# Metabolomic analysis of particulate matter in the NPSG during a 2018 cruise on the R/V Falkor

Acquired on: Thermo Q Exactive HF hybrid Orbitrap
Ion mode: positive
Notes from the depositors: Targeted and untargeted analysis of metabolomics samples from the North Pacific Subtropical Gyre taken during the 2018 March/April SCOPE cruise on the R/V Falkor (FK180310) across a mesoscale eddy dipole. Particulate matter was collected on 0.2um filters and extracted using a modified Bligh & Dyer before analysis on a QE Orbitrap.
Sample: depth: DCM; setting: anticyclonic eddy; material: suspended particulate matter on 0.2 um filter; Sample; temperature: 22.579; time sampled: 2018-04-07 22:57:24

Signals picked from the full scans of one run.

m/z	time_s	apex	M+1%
115.076	602	3.3e5	-
113.060	602	2.4e5	-
121.101	603	2.9e5	-
336.202	605	2.3e5	18
137.096	606	3.0e5	-
334.186	606	2.3e5	-
97.065	607	7.7e5	-
90.056	608	3.8e5	-
104.071	612	1.2e6	5
86.061	613	2.3e5	-
168.066	618	2.6e5	-
62.061	622	5.9e6	3
312.041	628	9.7e5	-
353.056	628	6.7e5	11
165.071	644	2.4e5	-
148.060	646	3.5e6	6
130.050	646	7.7e5	5
84.045	646	5.4e5	-
296.046	658	8.9e5	-
372.190	658	6.4e5	-
166.046	671	5.1e5	-
198.040	672	3.5e5	-
87.092	672	3.2e5	-
142.052	705	3.6e5	-
141.051	733	2.9e6	-
143.049	733	4.5e5	-
197.009	733	2.7e5	-
122.007	748	3.8e5	-
139.018	750	1.4e6	-
100.025	753	8.7e5	-
202.997	778	3.6e6	-
244.024	782	4.0e6	14
292.014	782	2.6e5	-
204.995	782	5.7e5	-
294.975	782	5.4e5	-
95.044	782	2.9e5	-
350.932	783	1.7e6	15
221.008	783	1.2e6	-
292.942	783	7.0e5	-
494.869	783	3.2e5	34
252.965	783	2.7e5	-
465.926	784	4.8e6	18
391.958	784	2.6e6	17
276.965	784	2.5e6	14
580.920	784	1.6e6	19
695.914	784	1.4e6	19
366.910	784	5.9e5	-
368.943	784	5.8e5	-
481.904	784	5.0e5	-
365.011	784	4.8e5	-
203.998	784	4.2e5	-
367.958	784	3.8e5	16
575.977	784	2.9e5	-
596.898	784	2.7e5	-
133.028	785	1.7e7	-
248.022	785	8.1e6	-
363.016	785	3.6e6	-
593.004	785	2.7e6	10
478.010	785	2.6e6	5
230.995	785	1.9e6	-
707.998	785	1.9e6	16
94.046	785	1.8e6	-
317.991	785	1.1e6	-
265.004	785	1.0e6	-
260.001	785	6.6e5	-
137.983	785	5.2e5	-
448.899	785	3.3e5	17
293.991	785	2.8e5	14
650.501	785	2.7e5	57
812.905	785	2.6e5	22
765.495	785	2.5e5	-
460.983	785	2.5e5	-
250.018	786	7.3e5	-
822.992	787	8.8e5	31
319.988	787	2.3e5	-
333.969	788	2.8e5	-
766.493	788	2.3e5	-
135.024	789	8.2e5	-
810.908	789	5.1e5	-
252.977	790	3.2e5	-
218.975	792	5.8e5	-
223.977	794	3.4e5	-
250.988	802	1.3e7	-
144.982	809	2.6e6	4
87.092	809	1.4e6	-
353.936	809	7.4e5	-
101.071	809	7.2e5	-
111.092	809	4.2e5	-
355.934	809	3.4e5	-
89.072	809	3.1e5	-
97.077	809	3.1e5	-
98.072	809	3.0e5	-
102.067	809	2.2e5	-
268.014	810	9.2e5	-
251.991	811	2.8e5	-
109.065	820	3.6e5	-
211.133	821	2.3e5	-
227.128	822	3.7e5	-
123.081	827	1.5e6	9
338.342	827	7.6e5	-
282.279	827	3.4e5	-
109.102	827	3.3e5	-
171.102	827	2.3e5	-
169.086	828	7.8e5	-
87.092	831	1.4e6	-
101.071	831	8.0e5	-
89.072	831	3.6e5	-
75.056	831	2.6e5	-
312.041	833	6.5e5	5
296.046	837	1.1e6	-
224.979	859	2.4e5	-
87.092	883	5.8e5	-
166.046	915	4.4e5	-
142.052	941	3.4e5	-
143.049	944	4.6e5	-
197.009	1006	2.8e5	-
125.038	1009	2.1e6	-
124.041	1009	1.8e6	-
87.092	1009	1.5e6	-
118.087	1009	1.4e6	-
181.031	1009	7.1e5	-
111.092	1009	5.4e5	-
101.071	1009	3.7e5	-
97.077	1009	3.5e5	-
103.087	1009	3.2e5	-
98.072	1009	3.0e5	-
130.098	1009	3.0e5	-
113.108	1009	2.8e5	-
89.072	1009	2.7e5	-
115.087	1009	2.3e5	-
175.119	1018	4.0e5	-
61.040	1046	8.4e5	-
82.014	1055	1.0e6	-
155.982	1079	2.8e5	-
100.025	1103	1.4e6	3
139.018	1188	1.8e6	-
151.035	1188	2.5e5	-
97.992	1205	1.9e6	-
122.007	1222	1.9e6	12
96.958	1222	4.4e5	-
137.984	1222	3.2e5	-
120.972	1225	1.9e6	-
136.950	1225	3.4e5	-
162.929	1226	6.5e5	-
203.956	1226	2.4e5	-
121.973	1228	2.8e5	-
122.970	1228	2.7e5	-
188.942	1230	5.8e5	-
186.944	1233	3.9e6	12
292.908	1233	3.0e6	-
226.936	1233	2.9e6	14
202.922	1233	1.2e6	-
268.893	1233	8.4e5	-
272.970	1233	4.9e5	-
530.814	1233	3.7e5	-
308.886	1235	6.7e5	-
398.872	1237	1.1e6	18
293.909	1237	4.8e5	-
332.901	1237	4.3e5	26
359.881	1237	3.6e5	-
334.865	1237	2.6e5	-
374.858	1239	5.2e5	-
228.934	1239	4.3e5	-
252.916	1240	2.9e5	-
414.850	1240	2.5e5	-
358.880	1241	1.9e6	-
292.876	1242	2.9e5	-
465.846	1242	2.4e5	-
123.041	1243	2.2e6	-
129.031	1243	3.0e5	-
62.061	1243	1.6e6	-
61.040	1244	6.4e5	-
464.844	1245	1.2e6	-
294.906	1245	4.8e5	-
129.333	1245	3.8e5	-
360.877	1245	3.1e5	-
294.952	1245	2.5e5	-
546.794	1246	2.7e5	-
62.061	1253	1.6e6	-
118.086	1254	9.5e5	-
570.810	1255	5.7e5	20
625.796	1256	3.3e5	-
497.856	1260	6.4e5	-
455.865	1260	3.2e5	-
537.874	1260	2.5e5	-
94.046	1261	1.1e6	-
664.349	1262	2.9e5	-
359.922	1263	2.6e5	-
622.358	1264	2.9e5	-
750.304	1264	2.6e5	-
170.950	1265	4.8e5	-
426.869	1265	3.2e5	-
297.922	1268	6.8e5	-
78.956	1268	4.6e5	-
676.774	1268	2.7e5	-
612.869	1268	2.6e5	-
572.807	1268	2.3e5	-
779.833	1268	3.5e5	-
413.860	1268	3.4e5	-
554.815	1268	2.6e5	-
602.349	1269	3.5e5	-
624.330	1269	2.7e5	-
656.833	1269	2.3e5	-
248.931	1269	2.2e5	-
695.851	1270	4.5e5	56
106.972	1270	3.8e5	-
591.358	1270	3.1e5	-
408.869	1270	2.7e5	-
314.903	1271	5.0e6	-
610.866	1271	4.8e6	-
895.784	1271	2.5e5	-
572.818	1271	2.3e5	-
169.980	1272	8.5e5	-
105.043	1272	7.7e5	-
465.886	1272	6.0e5	-
718.835	1272	3.0e5	-
527.887	1273	8.4e5	-
531.833	1273	2.6e5	48
662.816	1276	3.1e5	-
236.933	1276	2.9e5	-
94.546	1276	2.4e5	-
502.814	1277	5.4e5	-
302.905	1277	5.2e5	-
466.887	1277	4.9e5	-
751.776	1277	4.1e5	-
312.892	1277	3.7e5	-
837.729	1277	2.5e5	-
144.927	1278	5.4e6	-
128.845	1278	2.3e5	-
129.333	1279	4.5e5	-
830.780	1279	2.6e5	-
524.820	1279	2.6e5	-
436.841	1279	2.3e5	-
276.914	1280	1.3e6	-
236.922	1280	1.3e6	-
381.878	1280	1.0e6	-
605.792	1280	6.8e5	-
542.857	1280	4.8e5	-
480.857	1280	3.9e5	-
850.790	1280	3.2e5	-
728.823	1280	3.2e5	-
526.833	1280	3.1e5	-
793.766	1280	3.0e5	-
60.045	1280	2.9e5	-
659.778	1280	2.9e5	-
781.804	1280	2.9e5	-
746.798	1280	2.5e5	-
250.892	1281	2.4e6	-
290.884	1281	2.2e6	-
677.814	1281	4.5e5	-
693.816	1281	4.4e5	-
488.869	1281	4.1e5	-
682.825	1281	3.9e5	-
440.839	1281	3.8e5	-
502.838	1281	3.8e5	-
648.821	1281	3.6e5	-
586.821	1281	3.3e5	-
413.860	1281	3.3e5	-
613.339	1281	3.2e5	-
664.850	1281	2.9e5	-
854.795	1281	2.9e5	-
865.286	1281	2.6e5	115
671.835	1281	2.2e5	-
341.885	1282	1.5e6	-
356.856	1282	1.5e6	-
833.785	1282	7.9e5	-
687.803	1282	7.6e5	-
603.819	1282	7.4e5	-
759.323	1282	6.5e5	-
487.868	1282	6.4e5	-
583.811	1282	5.6e5	-
568.785	1282	4.4e5	-
675.841	1282	3.8e5	-
777.798	1282	3.3e5	-
640.834	1282	3.0e5	-
788.789	1282	2.8e5	-
227.298	1282	2.7e5	-
816.785	1282	2.6e5	-
792.296	1282	2.5e5	57
546.800	1282	2.3e5	-
570.847	1283	7.8e6	8
658.775	1283	3.1e6	-
643.839	1283	2.3e6	-
601.847	1283	2.1e6	-
590.856	1283	1.7e6	13
747.830	1283	1.4e6	-
826.739	1283	1.1e6	-
462.820	1283	7.7e5	-
594.803	1283	7.0e5	-
579.865	1283	6.1e5	-
381.904	1283	6.0e5	-
553.814	1283	5.9e5	-
655.833	1283	5.7e5	-
418.856	1283	4.9e5	-
298.923	1283	4.1e5	-
146.926	1283	4.1e5	-
711.757	1283	3.1e5	-
790.322	1283	2.9e5	-
666.321	1283	2.9e5	60
692.785	1283	2.8e5	-
832.314	1283	2.6e5	-
757.788	1283	2.2e5	-
396.849	1283	1.0e6	-
634.820	1283	8.5e5	-
550.838	1283	7.1e5	-
645.810	1283	6.7e5	-
466.842	1283	5.6e5	-
487.844	1283	5.5e5	-
320.904	1283	5.3e5	-
813.775	1283	5.3e5	-
885.797	1283	4.0e5	-
396.874	1283	3.4e5	-
848.720	1283	3.4e5	-
704.807	1283	2.7e5	-
184.920	1284	9.4e5	-
864.784	1284	9.3e5	32
403.886	1284	7.9e5	-
448.850	1284	4.7e5	-
611.869	1284	4.7e5	-
678.776	1284	4.3e5	-
104.009	1284	3.5e5	-
886.765	1284	3.1e5	-
732.803	1284	3.0e5	-
697.822	1284	2.7e5	-
700.766	1284	2.5e5	-
129.062	1284	2.5e5	-
318.900	1285	2.2e7	-
296.918	1285	1.6e7	-
212.936	1285	5.4e6	-
420.867	1285	2.8e6	-
275.914	1285	2.1e6	-
705.839	1285	1.4e6	21
760.794	1285	1.4e6	-
78.956	1285	9.5e5	-
447.850	1285	8.4e5	-
334.874	1285	7.6e5	-
549.869	1285	6.5e5	57
499.828	1285	5.9e5	-
724.817	1285	4.2e5	-
404.887	1285	4.1e5	-
823.295	1285	3.9e5	-
739.313	1285	3.8e5	-
637.796	1285	2.8e5	51
608.803	1285	2.5e5	-
715.798	1285	2.3e5	-
102.975	1285	2.3e5	-
168.946	1286	4.8e7	1
526.883	1286	1.1e7	-
800.812	1286	5.9e6	-
694.848	1286	4.5e6	-
707.812	1286	1.1e6	14
789.821	1286	9.9e5	-
675.341	1286	7.0e5	-
801.314	1286	6.5e5	-
771.785	1286	4.7e5	-
644.340	1286	4.6e5	54
477.846	1286	4.1e5	-
740.784	1286	3.8e5	-
706.341	1286	3.7e5	81
748.332	1286	3.5e5	-
834.286	1286	3.5e5	-
572.820	1286	2.9e5	-
608.777	1286	2.8e5	-
609.834	1286	2.8e5	-
710.821	1286	2.5e5	-
235.921	1287	2.5e6	-
842.803	1287	2.2e6	18
853.794	1287	1.9e6	-
831.813	1287	1.0e6	-
742.757	1287	1.0e6	-
791.794	1287	1.0e6	-
873.804	1287	6.6e5	-
843.305	1287	6.4e5	61
770.314	1287	6.2e5	-
528.887	1287	4.8e5	-
709.784	1287	4.0e5	-
634.852	1287	3.8e5	-
824.764	1287	3.3e5	-
802.819	1287	2.6e5	-
754.785	1287	2.4e5	-
128.576	1288	4.6e5	-
855.766	1288	3.7e5	-
762.765	1288	2.8e5	-
708.313	1288	2.4e5	-
62.982	1289	5.0e7	-
735.807	1289	3.7e5	-
82.538	1289	3.5e5	-
670.803	1289	3.2e5	-
626.839	1289	2.3e5	-
128.954	1290	3.9e8	1
234.918	1290	1.0e8	-
274.910	1290	8.2e7	-
340.882	1290	4.4e7	-
380.874	1290	2.6e7	-
446.846	1290	1.8e7	-
402.882	1290	1.4e7	-
424.864	1290	1.1e7	5
380.900	1290	1.1e7	-
64.016	1290	1.0e7	3
486.865	1290	1.0e7	-
